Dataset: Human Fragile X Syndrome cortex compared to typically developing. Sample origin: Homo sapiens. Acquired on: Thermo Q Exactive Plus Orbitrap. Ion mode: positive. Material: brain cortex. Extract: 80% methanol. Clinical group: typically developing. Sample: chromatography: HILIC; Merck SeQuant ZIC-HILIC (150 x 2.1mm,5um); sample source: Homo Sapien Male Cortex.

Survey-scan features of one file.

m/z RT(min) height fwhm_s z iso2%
84.079 12.69 1.1e5 16 - -
148.118 12.69 1.1e5 22 - -
256.101 12.69 1.1e5 35 - -
933.553 12.69 8.3e4 16 - -
388.022 12.69 6.7e4 13 - -
612.837 12.71 2.4e5 9 - -
933.663 12.71 1.5e5 14 - -
933.718 12.71 1.5e5 32 - -
413.164 12.71 1.0e5 25 - -
659.516 12.71 1.0e5 7 - -
210.196 12.71 9.6e4 93 - -
157.134 12.71 8.2e4 23 - -
705.138 12.74 3.3e5 33 - -
705.306 12.74 3.1e5 12 - -
884.680 12.74 1.0e5 10 - -
214.099 12.74 9.6e4 32 - -
146.081 12.74 5.3e4 19 - -
191.077 12.76 5.5e5 33 - -
94.066 12.76 1.5e5 46 - -
933.886 12.76 1.4e5 29 - -
226.086 12.76 1.1e5 30 - -
207.051 12.76 7.4e4 25 - -
110.060 12.76 6.3e4 19 - -
185.069 12.78 1.6e5 30 - -
715.057 12.78 1.1e5 9 - -
659.825 12.81 2.7e5 10 - -
705.556 12.81 8.6e4 20 - -
769.059 12.83 1.3e5 10 - -
156.138 12.83 5.5e4 7 - -
250.051 12.86 1.7e5 16 - -
209.075 12.86 1.5e5 25 - -
604.692 12.86 1.4e5 51 - -
289.041 12.86 5.8e4 9 - -
249.067 12.86 5.8e4 12 - -
715.143 12.88 1.0e5 7 - -
604.549 12.91 8.0e4 20 - -
231.069 12.91 6.0e4 7 - -
147.076 12.91 5.5e4 20 - -
241.180 12.91 5.5e4 16 - -
212.084 12.91 5.5e4 16 - -
779.425 12.93 9.2e4 25 - -
220.925 12.93 8.0e4 17 - -
612.909 12.93 7.1e4 13 - -
779.334 12.93 6.2e4 6 - -
145.134 12.93 4.4e4 7 - -
138.068 12.95 6.4e4 17 - -
715.059 12.98 1.1e5 17 - -
857.467 12.98 8.3e4 14 - -
164.930 13.00 6.4e4 16 - -
988.761 13.03 9.0e4 19 - -
144.927 13.03 6.4e4 19 - -
118.091 13.03 5.2e4 17 - -
604.620 13.05 9.0e4 32 - -
735.657 13.05 7.5e4 15 - -
105.070 13.05 6.3e4 10 - -
76.076 13.05 5.4e4 17 - -
988.702 13.08 8.0e4 7 - -
180.074 13.10 6.0e4 17 - -
175.129 13.12 2.4e5 25 - -
612.766 13.12 1.9e5 25 - -
387.210 13.12 1.2e5 20 - -
933.941 13.12 1.0e5 23 - -
884.733 13.12 9.8e4 12 - -
988.822 13.12 9.0e4 29 - -
933.718 13.12 5.7e4 14 - -
295.065 13.12 5.6e4 14 - -
175.125 13.15 5.3e5 22 - -
179.090 13.15 1.6e5 25 - -
691.163 13.15 1.5e5 22 - -
131.129 13.15 7.4e4 19 - -
292.198 13.15 7.2e4 19 - -
184.073 13.15 6.6e4 14 - -
157.108 13.17 2.3e5 28 - -
659.592 13.17 1.8e5 16 - -
213.075 13.17 1.8e5 22 - -
184.181 13.17 1.3e5 148 - -
219.070 13.17 1.1e5 28 - -
235.056 13.17 9.3e4 23 - -
393.194 13.17 7.8e4 14 - -
317.060 13.17 5.5e4 16 - -
219.083 13.20 3.8e5 23 - -
933.828 13.20 1.2e5 29 - -
779.517 13.20 6.8e4 10 - -
117.074 13.20 6.4e4 32 - -
166.046 13.20 5.0e4 10 - -
259.063 13.20 4.4e4 14 - -
349.230 13.22 3.2e5 16 - -
371.212 13.22 2.6e5 17 - -
238.115 13.22 2.2e5 26 - -
371.199 13.22 8.0e4 14 - -
705.555 13.22 7.6e4 14 - -
159.149 13.22 7.3e4 48 - -
253.096 13.22 7.2e4 20 - -
237.081 13.22 6.4e4 16 - -
393.181 13.22 6.4e4 7 - -
213.066 13.22 5.3e4 12 - -
130.590 13.24 4.8e4 19 - -
175.095 13.27 1.5e5 13 - -
114.103 13.27 1.3e5 25 - -
241.064 13.27 7.2e4 19 - -
